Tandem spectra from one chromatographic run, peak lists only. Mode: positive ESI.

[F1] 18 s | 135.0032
strong (>30%): 135.003
medium (5-30%): 62.983 70.823 70.826 75.405 80.628 96.530 133.086

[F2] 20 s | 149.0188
strong (>30%): 62.983 80.949 149.019
weak (<5%): 88.953 90.977

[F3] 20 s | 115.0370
strong (>30%): 70.066 115.037
weak (<5%): 97.077

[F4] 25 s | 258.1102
strong (>30%): 104.108
medium (5-30%): 60.082 86.097 125.000 184.074 258.111
weak (<5%): 71.074 98.985 112.051

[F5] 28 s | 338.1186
strong (>30%): 176.066
medium (5-30%): 248.087 280.093 338.119
weak (<5%): 62.983 70.066 80.949 86.097 104.108 169.987 184.980 188.066 191.041 210.051 218.077 221.019 226.046 258.109

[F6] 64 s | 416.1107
strong (>30%): 141.010 195.058 223.053
medium (5-30%): 85.029 177.047 188.084 205.042 238.109 239.103 240.080 240.106 416.112
weak (<5%): 113.024 142.078 170.073 179.026 181.042 223.075

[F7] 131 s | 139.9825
strong (>30%): 116.967 139.982
medium (5-30%): 57.936 74.097 80.946 98.956 116.973
weak (<5%): 56.966 71.019 81.034 94.066 98.962 112.040 112.076

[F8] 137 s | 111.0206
strong (>30%): 88.005 97.010
weak (<5%): 55.055 56.966 57.936 69.071 78.999 83.050 83.061 93.071 98.962 106.015 111.021

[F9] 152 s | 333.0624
strong (>30%): 333.063
medium (5-30%): 221.111
weak (<5%): 67.055 71.050 90.038 97.065 109.065 113.060 130.032 147.092 184.079 190.086 205.080 241.098 255.113 283.108 301.119 315.197

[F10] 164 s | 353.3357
strong (>30%): 85.029 353.336
weak (<5%): 57.034 57.071 95.086 153.159 183.175 285.206

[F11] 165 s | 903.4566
strong (>30%): 498.151 557.165 616.177
medium (5-30%): 497.143
weak (<5%): 70.066 72.081 84.045 84.081 86.097 110.072 120.081 129.103 483.127 484.137 657.204

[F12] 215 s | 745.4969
strong (>30%): 221.111 377.153 745.498
medium (5-30%): 86.097 90.038 130.033 184.074 604.540
weak (<5%): 67.055 81.071 83.050 95.086 109.102 111.045 125.000 139.039 195.004 205.080

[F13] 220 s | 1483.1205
strong (>30%): 184.074
medium (5-30%): 125.000 703.575 780.554 1483.124
weak (<5%): 104.108 963.620

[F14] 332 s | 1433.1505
strong (>30%): 808.584
medium (5-30%): 146.982 625.515 749.510
weak (<5%): 109.102 150.845 167.051 184.074 194.017 287.992 393.657 603.534 759.304 809.590 1371.932

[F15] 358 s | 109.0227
strong (>30%): 86.007
medium (5-30%): 67.055 74.998 77.002 95.012 98.014 109.023
weak (<5%): 65.993 67.997 70.943 71.941 79.055 81.071 84.004 88.953 89.009 107.020

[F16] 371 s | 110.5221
strong (>30%): 87.005
medium (5-30%): 78.000 88.005 96.010 97.010
weak (<5%): 55.935 72.938 90.948 99.014 108.959

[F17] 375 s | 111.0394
strong (>30%): 88.005 97.010
medium (5-30%): 87.005
weak (<5%): 56.966 57.936 60.045 69.994 77.014 78.000 78.999 79.018 86.019 96.010 99.014 106.015

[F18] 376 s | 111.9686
strong (>30%): 89.003 98.008
medium (5-30%): 70.943 88.005 97.010
weak (<5%): 56.966 68.008 77.014 79.997 84.082 86.019 88.953 95.025 100.013 100.957 101.012 107.013 111.969

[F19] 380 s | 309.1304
strong (>30%): 309.132
medium (5-30%): 59.931 84.961 113.964 141.959 201.887 219.898 257.877 285.870
weak (<5%): 62.074 72.938 102.093 157.033 159.968 280.894 301.855

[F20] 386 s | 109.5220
strong (>30%): 87.005
medium (5-30%): 78.000 96.010
weak (<5%): 72.938 86.007 90.948

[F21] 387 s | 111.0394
strong (>30%): 88.005 97.010
medium (5-30%): 87.005
weak (<5%): 56.966 60.045 77.014 78.000 79.000 79.019 83.061 96.010 99.014 106.015

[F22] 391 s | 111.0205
strong (>30%): 88.005 97.010
medium (5-30%): 87.005
weak (<5%): 56.966 57.936 60.045 72.938 77.999 78.999 79.019 83.061 96.010 98.962 99.015 106.015

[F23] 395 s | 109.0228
strong (>30%): 86.007
medium (5-30%): 67.055 74.998 77.002 95.012
weak (<5%): 65.993 70.943 71.941 81.071 84.004 88.953 98.014

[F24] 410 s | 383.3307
strong (>30%): 81.071 383.330
medium (5-30%): 57.071 67.055 68.970 69.071 71.086 83.086 85.102 95.086 105.071 107.086 109.101 135.117 175.113
weak (<5%): 93.070 131.088

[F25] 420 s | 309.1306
strong (>30%): 309.131
medium (5-30%): 59.931 71.004 84.961 95.086 113.965 115.039 117.995 141.959 159.969 208.885 226.894 236.879 249.298 254.889 257.876
weak (<5%): 72.938

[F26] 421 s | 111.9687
strong (>30%): 70.943 89.003 98.008
medium (5-30%): 88.005 88.953 111.969
weak (<5%): 56.050 56.966 68.050 70.066 77.014 79.997 84.045 84.082 95.025 97.011 106.963 107.013

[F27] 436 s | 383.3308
strong (>30%): 81.071 383.330
medium (5-30%): 57.071 67.055 69.071 79.055 93.071 95.086 105.071 107.086 109.102 135.117 147.117 205.793 263.916 294.909 365.319
weak (<5%): 134.062

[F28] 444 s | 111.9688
strong (>30%): 70.943 89.003 98.008
medium (5-30%): 77.014 84.082 88.005 88.953 111.969
weak (<5%): 56.050 56.966 68.050 70.066 79.997 84.045 95.025 97.010 106.964 107.013

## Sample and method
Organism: Mus musculus
Instrument: Q Exactive Plus
Material: plasma
Treatment: uninfected control
Extract: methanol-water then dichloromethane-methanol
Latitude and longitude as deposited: 35.19 N, 97.44 W
Method: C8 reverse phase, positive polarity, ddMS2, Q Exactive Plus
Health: healthy
Study: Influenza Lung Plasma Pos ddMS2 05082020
